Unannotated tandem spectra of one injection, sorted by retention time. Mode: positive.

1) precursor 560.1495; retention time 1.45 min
mz <- c(118.064, 166.084, 293.112, 295.102, 296.108, 311.123, 312.124, 329.134, 330.135, 331.134, 339.091, 381.091, 383.081, 384.083)
intensity <- c(19, 10, 21, 60, 9, 33, 9, 64, 19, 12, 66, 12, 100, 21)

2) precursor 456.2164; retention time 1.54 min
mz <- c(115.073, 130.048, 175.078, 176.081, 192.106)
intensity <- c(10, 4, 100, 6, 11)

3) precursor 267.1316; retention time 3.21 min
mz <- c(131.048, 132.053, 134.095, 135.098, 161.106, 162.090, 163.074, 191.068, 197.127)
intensity <- c(21, 4, 100, 8, 21, 22, 13, 15, 10)

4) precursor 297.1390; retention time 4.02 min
mz <- c(107.048, 109.043, 110.047, 116.047, 123.043, 221.064, 227.070, 234.070, 235.076, 242.092, 247.077, 262.102, 263.105, 279.128)
intensity <- c(9, 100, 8, 22, 26, 14, 8, 29, 11, 8, 28, 52, 9, 15)

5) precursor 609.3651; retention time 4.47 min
mz <- c(180.101, 353.190, 359.195, 360.201, 484.280, 485.282, 486.291, 609.366)
intensity <- c(8, 4, 61, 10, 100, 31, 5, 58)

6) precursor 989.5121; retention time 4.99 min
mz <- c(255.208, 273.221, 274.221, 301.216, 319.226, 320.229, 494.284, 495.293, 539.223)
intensity <- c(4, 21, 6, 11, 100, 23, 12, 4, 4)

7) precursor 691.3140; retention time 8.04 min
mz <- c(691.314)
intensity <- c(100)

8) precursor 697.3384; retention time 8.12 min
mz <- c(337.023, 393.085, 525.180, 526.183, 581.243, 582.246, 583.249, 637.305, 638.309, 639.312, 659.287, 660.291)
intensity <- c(9, 16, 21, 5, 100, 30, 6, 77, 26, 5, 29, 7)

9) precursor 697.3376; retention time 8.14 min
mz <- c(337.023, 393.086, 469.116, 525.179, 526.187, 581.243, 582.245, 583.248, 637.306, 638.309, 639.314, 659.287, 660.292)
intensity <- c(11, 18, 4, 23, 6, 100, 31, 6, 66, 24, 5, 31, 9)

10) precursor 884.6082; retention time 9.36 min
mz <- c(123.041, 181.082, 251.088, 365.105, 381.144, 884.609)
intensity <- c(1, 1, 1, 1, 1, 100)

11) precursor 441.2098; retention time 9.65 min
mz <- c(121.064, 123.038, 137.056, 165.091, 181.082, 193.085, 235.128, 237.113, 253.140, 267.121, 295.153, 369.154)
intensity <- c(64, 100, 48, 35, 35, 35, 53, 38, 42, 35, 33, 44)

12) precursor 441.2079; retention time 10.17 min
mz <- c(121.062, 123.041, 133.084, 179.066, 181.083, 195.097, 209.077, 237.108, 249.111, 271.149, 283.116, 295.150, 439.231, 441.203)
intensity <- c(100, 92, 68, 62, 83, 37, 35, 86, 45, 38, 37, 47, 34, 33)

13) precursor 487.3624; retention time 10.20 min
mz <- c(121.063, 123.037, 123.077, 169.043, 183.063, 195.098, 197.079, 209.077, 283.112, 297.134, 487.360)
intensity <- c(7, 6, 4, 4, 4, 6, 4, 10, 4, 4, 100)

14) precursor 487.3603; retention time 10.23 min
mz <- c(89.059, 123.038, 123.080, 137.056, 197.078, 209.075, 237.109, 487.359)
intensity <- c(5, 6, 5, 7, 9, 6, 6, 100)

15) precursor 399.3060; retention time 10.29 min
mz <- c(121.063, 121.100, 123.039, 133.085, 165.053, 165.088, 181.083, 209.077, 209.122, 237.112, 271.154, 338.336, 399.307)
intensity <- c(17, 5, 9, 6, 5, 17, 7, 10, 5, 7, 5, 7, 100)

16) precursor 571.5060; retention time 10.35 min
mz <- c(123.039, 133.085, 138.064, 181.081, 211.092, 235.093, 237.109, 251.124, 271.119, 293.135, 295.149, 371.225, 569.497, 571.506)
intensity <- c(16, 11, 5, 15, 7, 6, 7, 7, 5, 7, 5, 7, 12, 100)

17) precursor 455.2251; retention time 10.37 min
mz <- c(121.057, 123.040, 163.076, 164.084, 181.084, 193.080, 209.077, 223.096, 239.150, 253.140, 265.139, 267.118, 295.151, 453.260)
intensity <- c(50, 100, 38, 38, 74, 41, 82, 40, 44, 41, 49, 51, 59, 52)

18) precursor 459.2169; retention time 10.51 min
mz <- c(97.065, 123.040, 137.056, 138.062, 179.108, 181.081, 183.059, 195.096, 197.075, 229.105, 255.114, 457.347)
intensity <- c(8, 17, 7, 13, 5, 7, 10, 7, 9, 5, 9, 100)

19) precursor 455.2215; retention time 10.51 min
mz <- c(123.039, 137.055, 193.082, 195.096, 209.076, 223.090, 267.121, 305.140)
intensity <- c(100, 42, 37, 67, 66, 34, 39, 33)

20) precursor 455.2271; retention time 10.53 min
mz <- c(123.041, 137.056, 163.070, 179.066, 193.082, 197.076, 209.073, 237.106, 253.142, 267.117, 323.149, 381.195, 453.205)
intensity <- c(100, 63, 57, 66, 48, 70, 79, 59, 47, 75, 46, 56, 58)

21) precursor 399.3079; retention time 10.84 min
mz <- c(89.058, 121.061, 123.040, 165.088, 177.087, 197.076, 209.076, 311.154, 397.184, 399.307)
intensity <- c(5, 11, 10, 8, 6, 11, 6, 6, 9, 100)

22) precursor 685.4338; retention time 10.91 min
mz <- c(685.434)
intensity <- c(100)

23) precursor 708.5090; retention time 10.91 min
mz <- c(439.203, 495.264, 496.269, 551.327, 552.330, 553.336, 607.390, 608.394, 609.396, 663.453, 664.455, 665.457, 708.508)
intensity <- c(12, 68, 22, 85, 32, 6, 100, 36, 8, 84, 39, 9, 23)

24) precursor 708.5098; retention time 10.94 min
mz <- c(439.198, 495.264, 496.269, 497.269, 551.327, 552.329, 553.334, 607.389, 608.393, 609.396, 663.452, 664.455, 665.459, 708.508)
intensity <- c(13, 87, 28, 5, 100, 35, 8, 98, 41, 9, 79, 34, 10, 21)

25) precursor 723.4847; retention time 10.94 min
mz <- c(439.202, 495.263, 496.266, 551.326, 552.332, 607.389, 608.391, 663.453, 664.455, 685.433, 686.436)
intensity <- c(6, 30, 10, 33, 12, 29, 12, 19, 9, 100, 31)

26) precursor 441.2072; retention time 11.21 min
mz <- c(89.059, 121.062, 123.039, 153.051, 165.088, 181.082, 193.080, 195.100, 197.076, 211.092, 223.092, 235.129, 237.107, 295.146)
intensity <- c(31, 40, 100, 30, 26, 59, 52, 73, 42, 34, 31, 38, 66, 45)

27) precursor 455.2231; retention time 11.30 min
mz <- c(111.081, 123.038, 137.055, 165.086, 197.077, 209.073, 237.108, 265.145, 267.117, 325.162, 453.244)
intensity <- c(40, 100, 40, 51, 54, 78, 41, 38, 56, 51, 49)

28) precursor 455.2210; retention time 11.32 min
mz <- c(123.039, 159.119, 179.067, 181.082, 193.085, 195.093, 197.077, 209.076, 235.091, 251.117, 255.116, 267.116, 283.117, 295.148)
intensity <- c(49, 39, 56, 86, 100, 48, 35, 83, 52, 45, 40, 57, 41, 44)

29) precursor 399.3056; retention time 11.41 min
mz <- c(123.039, 176.039, 181.083, 255.115, 267.121, 397.178, 399.306)
intensity <- c(6, 5, 8, 6, 7, 8, 100)

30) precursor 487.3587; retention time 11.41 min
mz <- c(121.063, 123.036, 163.074, 165.091, 179.065, 193.082, 197.078, 279.120, 401.299, 487.360)
intensity <- c(5, 7, 4, 4, 4, 5, 5, 4, 5, 100)

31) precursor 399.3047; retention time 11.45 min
mz <- c(121.061, 123.040, 137.055, 191.074, 193.085, 207.099, 209.078, 399.304)
intensity <- c(7, 11, 7, 4, 5, 5, 8, 100)

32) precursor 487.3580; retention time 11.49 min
mz <- c(121.062, 123.039, 181.084, 209.076, 487.358)
intensity <- c(6, 13, 6, 8, 100)

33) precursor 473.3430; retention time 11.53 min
mz <- c(121.058, 123.039, 193.083, 197.080, 209.080, 285.129, 471.232, 471.300, 471.331, 473.343)
intensity <- c(6, 10, 6, 8, 14, 6, 7, 6, 6, 100)

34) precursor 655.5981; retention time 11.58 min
mz <- c(123.042, 137.057, 181.081, 195.095, 197.071, 235.129, 251.127, 267.118, 269.140, 293.132, 329.156, 369.178, 653.368, 655.597)
intensity <- c(4, 5, 3, 3, 3, 3, 3, 3, 4, 3, 3, 3, 3, 100)

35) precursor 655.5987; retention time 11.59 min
mz <- c(179.102, 181.083, 191.063, 193.079, 195.096, 197.076, 237.104, 253.104, 279.125, 295.109, 321.163, 335.114, 653.579, 655.597)
intensity <- c(2, 4, 2, 5, 6, 3, 3, 3, 3, 3, 3, 2, 3, 100)

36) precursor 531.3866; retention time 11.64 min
mz <- c(123.039, 197.078, 255.118, 529.350, 529.407, 529.453, 531.384)
intensity <- c(8, 5, 6, 4, 6, 4, 100)

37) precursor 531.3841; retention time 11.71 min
mz <- c(123.039, 137.056, 197.076, 237.102, 239.124, 531.384)
intensity <- c(14, 8, 8, 5, 8, 100)

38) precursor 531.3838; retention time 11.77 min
mz <- c(123.039, 137.061, 179.065, 193.079, 197.076, 267.114, 529.375, 529.454, 531.384)
intensity <- c(9, 5, 4, 5, 7, 4, 4, 4, 100)

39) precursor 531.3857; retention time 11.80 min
mz <- c(123.040, 181.081, 209.080, 251.117, 255.120, 295.151, 473.396, 529.369, 529.424, 531.384)
intensity <- c(10, 7, 5, 6, 6, 6, 4, 10, 8, 100)

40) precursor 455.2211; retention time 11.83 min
mz <- c(150.061, 195.097, 197.077, 209.074, 211.090, 237.103, 251.086, 267.115, 309.163, 453.220, 455.221)
intensity <- c(34, 50, 70, 100, 37, 37, 53, 44, 44, 37, 33)

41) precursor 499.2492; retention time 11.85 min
mz <- c(123.041, 137.057, 179.064, 179.101, 181.081, 195.099, 197.076, 209.078, 223.094, 253.098, 267.119, 293.136, 437.249, 497.263)
intensity <- c(83, 66, 65, 67, 92, 75, 100, 42, 42, 45, 44, 40, 43, 61)

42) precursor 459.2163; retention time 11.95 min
mz <- c(121.060, 123.040, 165.054, 197.076, 255.117, 271.126, 457.348)
intensity <- c(5, 20, 7, 9, 10, 6, 100)

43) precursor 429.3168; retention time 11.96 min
mz <- c(123.038, 181.083, 197.076, 209.078, 269.100, 427.179, 429.318)
intensity <- c(7, 7, 4, 17, 5, 5, 100)

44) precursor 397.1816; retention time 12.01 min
mz <- c(121.060, 123.042, 136.045, 181.079, 191.068, 193.081, 209.075, 221.114, 237.107, 309.128, 395.179, 397.184)
intensity <- c(67, 79, 41, 62, 51, 63, 100, 46, 71, 41, 39, 64)

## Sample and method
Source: Homo sapiens
Instrument: maXis
Run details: treatment: shipping simulation; material: urine
Dataset: Urine Storage Study 5.16.22
Keywords: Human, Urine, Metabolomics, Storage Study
